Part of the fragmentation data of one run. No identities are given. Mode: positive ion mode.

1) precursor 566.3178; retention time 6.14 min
95.085:17 104.107:31 146.983:38 176.996:28 185.078:17 192.071:19 219.144:20 244.992:24 272.951:18 295.066:29 296.158:17 324.216:17 376.148:21 383.251:23 383.829:24 392.269:17 401.296:19 409.317:22 437.213:19 443.264:21 454.215:32 459.216:18 467.907:20 471.248:26 489.270:19 498.265:17 505.235:18 507.250:100 508.241:21 508.279:18 509.234:18 530.325:18 537.793:21 552.167:17 563.377:17 564.346:19

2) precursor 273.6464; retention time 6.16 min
99.085:20 104.105:47 109.101:17 111.049:26 112.990:45 125.002:18 131.001:17 136.932:24 143.029:23 149.031:19 149.133:18 154.940:45 158.039:21 162.949:52 167.043:19 180.960:28 181.029:18 184.073:100 192.961:27 199.018:17 207.054:17 217.122:24 227.090:17 228.976:30 231.127:19 239.889:20 240.040:21 240.095:18 244.123:22 247.863:20 251.133:19 252.136:19 254.998:18 258.043:18

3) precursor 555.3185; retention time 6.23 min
125.004:15 164.093:21 181.045:16 184.075:100 185.070:19 194.995:17 222.041:18 233.006:18 254.995:16 258.116:15 271.018:20 289.154:53 290.155:14 307.191:18 313.273:13 317.177:13 319.218:14 323.159:17 324.908:14 325.206:20 335.263:14 362.309:16 375.253:13 392.877:19 405.128:17 444.211:23 452.487:13 459.230:14 466.183:14 470.257:16 495.249:14 497.302:18 498.247:17 498.332:17 537.530:17 553.374:15

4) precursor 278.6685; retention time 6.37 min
104.106:92 105.111:15 112.991:52 121.015:20 125.002:15 131.003:60 133.018:15 136.931:29 151.057:17 154.943:15 158.041:17 162.950:45 166.085:35 174.940:15 180.957:44 184.073:100 189.038:15 192.959:53 198.972:26 200.988:17 209.014:15 210.967:48 212.946:23 226.012:25 228.980:34 236.984:42 246.986:15 251.164:15 254.997:27 258.042:40 260.734:16 261.184:21 270.177:17 272.254:18

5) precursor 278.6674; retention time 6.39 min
104.106:61 111.984:22 112.989:42 118.918:23 118.996:30 125.002:39 131.002:18 154.943:22 158.041:24 162.946:42 163.950:19 166.093:44 172.957:21 180.956:26 184.073:100 192.960:21 198.937:19 208.009:21 210.968:52 212.896:27 215.097:22 226.010:19 226.919:18 228.979:22 233.070:19 233.985:23 236.978:22 237.984:20 242.147:24 254.994:24 259.112:26 259.135:18 260.712:29 261.265:30 270.055:21 276.060:23

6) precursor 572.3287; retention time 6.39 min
104.107:33 107.963:7 155.011:7 184.074:8 201.081:5 202.993:6 226.958:8 235.138:6 238.129:10 256.112:6 271.179:6 299.041:7 316.214:6 330.930:7 336.890:5 386.876:6 398.907:5 401.256:7 420.901:6 423.224:6 424.238:9 436.209:6 445.269:100 446.271:29 446.336:6 448.285:10 458.058:6 460.237:6 484.904:6 485.199:6 504.338:42 505.344:23 511.167:7 513.177:6 513.231:7 517.944:7

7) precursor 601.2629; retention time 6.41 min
128.957:9 180.951:6 184.070:7 223.098:10 232.038:6 246.049:6 261.140:6 262.921:6 272.994:7 277.179:7 305.133:6 309.014:6 313.265:10 323.890:8 343.025:7 367.307:7 374.906:6 389.150:8 434.944:6 446.269:6 461.323:6 468.769:10 473.250:6 482.759:7 502.222:9 504.340:7 515.298:8 516.356:6 530.324:8 541.371:6 555.333:6 570.157:7 598.246:8 599.233:8 599.347:7 601.262:100

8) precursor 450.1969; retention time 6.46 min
109.103:3 126.000:4 163.975:6 191.962:4 205.083:3 222.988:3 227.093:4 235.996:4 241.003:4 246.912:3 255.132:3 271.930:5 278.032:4 281.868:3 287.053:3 290.037:4 303.051:4 304.872:4 305.870:3 315.192:3 320.083:5 322.251:4 331.189:9 369.232:3 370.101:4 379.180:3 388.157:3 389.178:4 403.200:4 404.158:5 405.185:3 423.179:3 432.190:11 432.354:4 437.176:4 450.196:100

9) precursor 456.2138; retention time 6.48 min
119.083:6 135.120:5 146.942:4 148.001:4 161.131:3 168.959:4 173.129:4 175.075:6 189.164:4 199.062:4 199.155:5 203.183:4 205.077:5 213.056:4 244.917:4 247.162:5 269.222:5 287.225:3 312.072:5 318.072:7 319.876:3 331.114:4 349.201:3 356.994:3 362.206:3 393.275:5 401.312:4 410.175:4 414.665:5 415.221:5 434.213:3 436.185:3 438.216:4 450.018:3 454.187:7 456.216:100

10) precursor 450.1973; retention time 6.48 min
107.046:3 135.016:4 173.037:5 181.103:5 211.097:4 226.188:5 233.079:5 237.104:4 240.962:4 246.009:4 255.001:3 259.146:3 265.124:5 268.100:4 272.028:4 273.040:4 277.076:5 290.035:4 305.192:3 314.175:4 315.181:4 330.065:4 331.192:6 337.164:3 341.229:11 349.203:4 352.087:4 368.215:4 371.104:4 402.824:4 404.145:5 422.170:5 432.190:10 433.190:3 435.197:4 450.200:100

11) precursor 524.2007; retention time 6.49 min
98.984:26 104.106:15 121.063:14 125.004:11 166.067:19 173.082:17 179.108:12 184.076:54 185.078:15 217.947:13 218.897:14 241.114:16 258.111:22 278.895:15 289.171:14 293.182:11 338.162:16 339.277:23 381.128:16 434.217:16 446.727:12 450.201:18 456.218:100 457.217:40 458.233:12 459.183:22 459.222:11 461.241:11 467.150:14 467.249:14 471.294:13 477.274:16 492.131:14 505.335:12 522.352:12 522.602:33

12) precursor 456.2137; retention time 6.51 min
95.085:11 125.931:11 128.019:11 145.102:11 145.964:8 180.924:10 184.088:7 185.127:9 186.108:10 187.150:10 189.126:10 221.137:12 231.138:8 266.038:8 269.227:8 270.117:9 299.155:8 302.147:10 312.843:11 342.922:14 349.231:10 359.118:8 369.193:10 371.173:10 402.233:12 414.196:26 414.458:8 415.206:9 415.366:8 416.206:10 432.192:13 432.214:11 433.210:8 437.212:8 453.342:8 456.213:100

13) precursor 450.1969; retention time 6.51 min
98.073:13 132.991:11 174.044:9 175.974:9 176.069:13 208.066:11 215.050:10 218.982:10 222.973:12 229.040:13 249.118:12 251.091:14 256.899:9 268.165:12 279.277:12 290.147:9 296.048:10 300.047:12 313.187:10 324.231:10 331.199:9 337.237:12 341.192:10 343.243:10 344.158:10 351.156:9 359.243:19 365.201:9 371.188:10 378.993:10 385.155:10 418.190:12 423.178:10 432.187:14 434.213:9 450.202:100

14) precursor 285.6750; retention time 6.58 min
104.105:38 112.991:54 133.012:23 136.931:42 145.030:30 156.031:23 158.036:25 162.947:25 165.127:21 180.101:20 180.958:22 184.074:100 188.918:22 192.152:22 192.955:22 208.006:38 210.964:24 222.023:20 226.014:20 228.980:64 236.984:22 240.035:43 244.021:20 250.084:27 254.995:21 258.042:22 268.164:43 270.036:22 274.872:24 277.173:29

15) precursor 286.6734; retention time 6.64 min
104.107:100 112.990:54 121.017:19 123.119:16 131.002:32 135.919:18 136.933:18 150.049:18 152.059:17 156.033:26 158.039:19 161.012:17 162.945:26 167.022:16 169.042:21 184.074:48 203.026:18 210.968:41 216.985:16 228.911:16 228.979:28 235.083:15 240.021:16 247.137:21 254.993:21 258.045:30 258.160:19 277.176:16 280.087:15 284.331:24

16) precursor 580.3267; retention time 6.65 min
104.107:100 105.113:14 158.995:25 162.945:15 179.130:14 180.959:17 229.001:14 255.154:14 258.042:15 273.082:17 279.127:16 286.032:15 317.964:15 320.076:13 332.205:15 365.132:14 379.207:15 408.214:17 421.216:14 450.939:14 455.268:14 456.887:15 459.307:21 476.254:54 479.271:14 482.764:16 489.239:14 494.267:14 500.203:14 504.793:14 515.348:14 516.319:13 523.302:13 577.833:16 578.345:15 580.324:25

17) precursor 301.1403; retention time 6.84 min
102.927:40 104.105:100 112.991:74 118.920:36 129.888:12 132.004:32 135.929:42 136.936:62 142.927:34 154.939:26 162.945:48 172.954:33 180.963:47 181.964:40 184.076:40 185.076:26 188.951:19 193.044:15 195.065:33 202.996:23 203.138:30 206.885:28 210.971:38 214.992:46 215.100:27 226.015:17 242.011:36 250.966:30 268.997:31 284.000:23 288.133:28 293.158:24

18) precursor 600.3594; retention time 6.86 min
104.106:42 110.036:13 147.984:12 164.994:13 184.072:19 216.928:15 239.152:16 262.927:32 267.266:16 288.941:14 290.008:13 291.229:17 314.030:15 325.263:15 341.233:14 341.317:13 341.913:12 347.210:17 357.149:13 405.264:12 425.877:13 433.260:19 441.150:16 467.197:13 473.302:100 474.301:45 518.388:17 519.381:14 532.379:52 532.423:21 533.378:53 534.387:15 534.824:15 552.354:15 560.838:12 597.351:12

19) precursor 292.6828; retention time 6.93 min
104.107:83 130.999:41 136.008:24 146.072:26 154.947:25 158.036:29 162.950:27 166.064:33 177.063:28 180.957:47 184.074:100 196.982:31 198.971:33 201.146:24 208.000:29 210.969:77 221.004:26 222.023:26 226.011:61 228.984:56 236.983:29 240.030:49 252.035:29 254.996:46 256.169:24 275.175:38 284.181:58 286.339:27 291.138:40 292.681:53

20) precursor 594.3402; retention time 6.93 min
104.108:100 105.107:10 180.962:10 198.970:11 216.978:11 230.057:11 240.037:10 258.042:10 281.163:11 288.033:11 288.935:11 295.049:9 370.074:9 386.176:11 401.248:9 406.283:13 433.235:14 473.303:22 474.287:9 481.260:11 481.396:11 489.262:32 491.262:9 494.399:10 496.787:22 497.279:11 497.381:9 508.288:9 530.227:12 532.373:16 536.266:12 548.328:11 550.486:9 556.323:13 589.203:10 594.346:26

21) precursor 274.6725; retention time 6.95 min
99.988:17 104.107:100 105.100:16 112.991:97 118.928:24 130.028:16 131.005:32 136.936:49 138.946:19 156.945:15 158.039:17 162.946:47 166.058:16 166.945:20 172.956:17 174.941:18 180.956:25 184.073:51 185.078:33 192.957:78 193.938:19 208.009:32 210.971:63 214.919:17 221.976:21 222.032:16 226.012:16 228.982:16 230.984:16 236.978:18 240.031:20 244.024:34 255.000:27 258.040:31 271.051:19 273.168:18

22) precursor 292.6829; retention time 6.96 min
104.106:66 112.989:36 118.921:24 134.958:23 136.930:26 139.032:24 154.172:22 154.947:25 158.036:19 162.949:26 167.027:18 167.048:29 169.047:30 170.965:19 179.031:19 182.945:23 184.073:100 192.959:37 198.964:19 210.968:55 217.985:21 222.019:19 228.978:31 233.198:18 236.982:18 240.030:59 247.203:25 254.993:31 256.177:18 257.311:19 258.039:18 273.006:38 275.170:23 284.176:19 289.361:25 292.685:22

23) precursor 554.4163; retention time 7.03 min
70.943:20 104.107:100 105.109:17 107.966:15 126.005:14 134.086:16 135.004:19 139.016:21 170.991:15 181.034:15 184.072:50 194.998:13 200.962:20 216.922:15 220.942:14 222.985:20 226.949:17 241.002:15 242.999:18 264.061:17 288.917:16 297.299:14 297.893:17 350.913:14 358.990:15 367.314:14 371.349:14 380.168:16 399.265:18 399.292:13 485.241:15 487.295:16 499.384:15 503.310:16 552.274:16 552.376:24

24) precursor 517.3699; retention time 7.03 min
104.105:15 107.964:8 146.987:9 158.963:13 159.971:8 210.054:9 219.103:9 220.936:10 223.130:8 231.069:7 246.936:9 251.157:7 290.981:7 316.900:10 321.212:12 355.322:7 367.322:8 378.828:8 403.251:13 429.333:7 430.270:6 431.315:7 446.238:14 450.254:14 457.300:6 459.273:8 460.296:6 463.277:6 474.304:13 475.288:7 493.394:8 501.290:10 515.270:12 515.321:9 515.374:10 517.369:100

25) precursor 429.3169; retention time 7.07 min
105.954:8 107.969:10 121.103:9 133.062:7 143.999:9 158.963:6 159.961:11 162.912:9 176.976:7 209.190:7 213.056:7 213.958:6 216.132:8 226.949:6 245.160:8 248.277:7 270.933:6 275.175:10 276.898:6 309.140:8 311.292:8 329.277:3 335.223:6 338.895:6 341.255:9 346.243:8 372.083:11 391.285:3 406.752:9 429.318:100

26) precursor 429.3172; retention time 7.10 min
130.999:19 161.096:14 198.880:13 199.051:19 226.958:13 232.921:16 252.911:13 263.050:12 274.911:19 293.192:13 298.673:20 311.257:7 311.285:14 311.338:10 312.315:12 329.194:18 343.213:17 349.852:13 363.214:11 412.189:7 429.317:100

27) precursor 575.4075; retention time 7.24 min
104.108:41 146.985:38 164.999:9 173.079:11 184.072:13 185.084:11 207.105:12 236.926:13 242.968:16 249.954:8 277.169:8 288.921:10 321.130:12 347.270:13 369.330:17 370.338:9 392.328:8 393.314:12 397.239:8 414.864:12 440.302:11 447.358:14 473.321:8 487.308:11 488.192:11 501.379:8 515.311:16 515.370:9 516.313:20 517.333:10 527.316:9 529.810:9 568.903:10 573.169:12 573.426:9 575.409:100

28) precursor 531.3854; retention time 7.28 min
104.104:13 120.006:13 134.998:11 146.985:10 149.138:15 158.965:12 184.072:14 191.033:11 199.141:13 235.135:11 256.905:11 284.879:10 291.121:8 294.885:11 322.981:9 326.905:11 390.883:11 397.232:10 397.883:9 402.082:9 410.901:10 461.340:9 468.213:11 469.295:9 471.332:9 473.295:35 474.323:10 475.285:13 475.320:12 489.288:12 490.319:22 495.337:9 526.120:9 528.391:12 528.483:9 531.386:100

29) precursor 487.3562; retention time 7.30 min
122.031:11 160.924:8 161.015:12 191.069:10 200.965:11 218.912:8 221.084:6 238.940:12 252.969:8 265.137:8 282.918:5 295.911:4 302.037:9 305.244:7 336.230:5 369.336:11 402.162:8 417.219:18 419.172:10 419.205:6 419.959:5 423.257:9 424.179:4 449.170:12 456.314:8 487.361:100

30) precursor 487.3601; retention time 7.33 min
123.122:11 154.130:14 186.076:11 197.043:10 277.166:10 278.902:8 284.933:9 297.148:14 307.121:3 367.197:9 369.263:8 372.060:10 383.163:14 403.272:9 413.289:7 415.870:7 419.184:7 445.294:8 484.256:8 485.246:6 487.360:100

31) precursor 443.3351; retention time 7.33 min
98.115:6 158.963:5 183.094:6 194.937:6 197.035:6 291.165:8 295.688:9 303.144:5 313.206:5 329.108:8 367.174:4 372.194:5 383.209:4 395.216:9 396.190:7 416.333:5 441.226:8 443.334:100

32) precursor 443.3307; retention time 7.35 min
141.159:8 199.057:8 207.988:7 211.085:5 236.926:10 249.080:6 255.084:7 263.137:6 294.888:6 296.041:3 310.854:7 326.869:7 329.104:4 334.888:4 337.204:7 341.225:7 341.251:6 342.881:8 349.212:6 355.162:8 385.198:7 441.313:6 443.336:100

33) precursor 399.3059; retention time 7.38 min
107.981:10 109.103:12 132.982:8 135.002:11 149.126:11 153.087:13 157.107:15 161.138:9 164.110:7 189.016:17 217.110:11 217.260:4 248.261:8 261.149:10 273.122:8 280.099:10 287.127:13 288.126:10 307.166:12 309.169:12 317.194:8 326.168:6 339.118:7 363.138:9 388.082:5 397.243:10 397.302:9 399.308:100

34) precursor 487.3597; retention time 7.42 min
128.962:12 147.123:11 193.121:9 194.926:12 210.118:7 220.944:8 223.133:15 256.950:10 264.129:17 277.139:8 287.060:12 294.690:19 306.859:8 317.141:13 330.904:10 353.199:8 356.141:11 370.261:9 375.152:15 418.227:13 419.176:9 427.167:11 437.183:11 449.216:10 484.343:8 487.362:100

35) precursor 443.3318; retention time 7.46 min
111.114:7 130.899:4 137.096:8 205.151:6 214.919:7 220.942:6 226.017:8 230.171:10 237.914:10 240.907:9 257.103:8 269.020:8 281.183:4 291.933:9 333.403:4 337.029:3 338.847:4 345.159:7 386.176:9 422.196:8 443.332:100

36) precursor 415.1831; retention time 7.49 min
149.128:12 159.114:14 265.117:10 298.103:12 299.086:10 303.085:13 309.140:11 312.361:16 319.158:10 325.209:12 326.211:24 330.050:16 344.187:18 345.192:12 347.195:100 347.767:5 348.202:36 348.242:10 348.715:7 349.198:10 349.763:6 359.182:11 413.236:10

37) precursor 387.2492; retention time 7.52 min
119.081:13 156.895:12 163.051:15 167.045:19 184.897:10 189.096:11 193.052:12 205.062:15 233.088:8 234.153:16 244.917:11 247.249:10 249.071:15 250.934:10 252.089:19 253.095:14 255.087:16 261.175:15 273.016:15 303.130:13 315.135:11 332.982:12 341.179:100 342.193:33 342.712:8 343.182:18 355.210:13 356.231:12 358.078:8 358.421:14 359.193:28 360.186:20 361.199:16 385.221:14 385.261:18 385.295:14

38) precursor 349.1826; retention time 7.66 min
160.992:19 194.937:22 237.150:12 246.149:17 256.232:18 280.916:15 283.128:15 295.196:14 330.282:11 347.095:5 349.184:100

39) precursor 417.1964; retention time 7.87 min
147.118:12 150.125:10 162.049:10 192.179:10 201.072:9 209.083:12 211.065:11 219.097:10 227.159:10 247.083:6 269.271:7 343.183:7 348.769:8 349.211:100 349.254:8 349.811:3 350.215:22 351.215:6 351.245:4 353.240:8 361.199:8 363.150:8 365.174:5 369.958:5 373.158:9 386.328:7 401.224:9 414.329:9

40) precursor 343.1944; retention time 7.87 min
95.023:15 99.081:13 104.998:22 117.111:14 119.092:17 121.097:25 123.013:25 124.992:14 133.100:30 135.011:14 143.975:15 147.121:15 151.043:14 153.023:17 165.021:25 165.124:16 167.039:17 175.143:14 184.040:37 185.086:15 205.062:19 211.062:13 217.123:19 229.076:14 233.079:13 240.076:18 241.083:14 243.127:15 244.071:13 245.085:14 245.135:14 254.074:14 269.114:14 281.102:13 287.235:14 343.196:100

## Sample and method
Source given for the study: Scleractinia
Instrument: maXis
Preparation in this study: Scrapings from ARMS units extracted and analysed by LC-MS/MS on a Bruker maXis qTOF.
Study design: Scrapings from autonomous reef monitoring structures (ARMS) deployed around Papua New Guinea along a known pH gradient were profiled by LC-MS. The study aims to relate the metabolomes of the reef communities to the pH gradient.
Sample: setting: coral reef with pH gradient, Papua New Guinea; material: ARMS unit scrapings; method: maXis qTOF LC-MS
Title: Papua New Guinea pH gradient ARMS
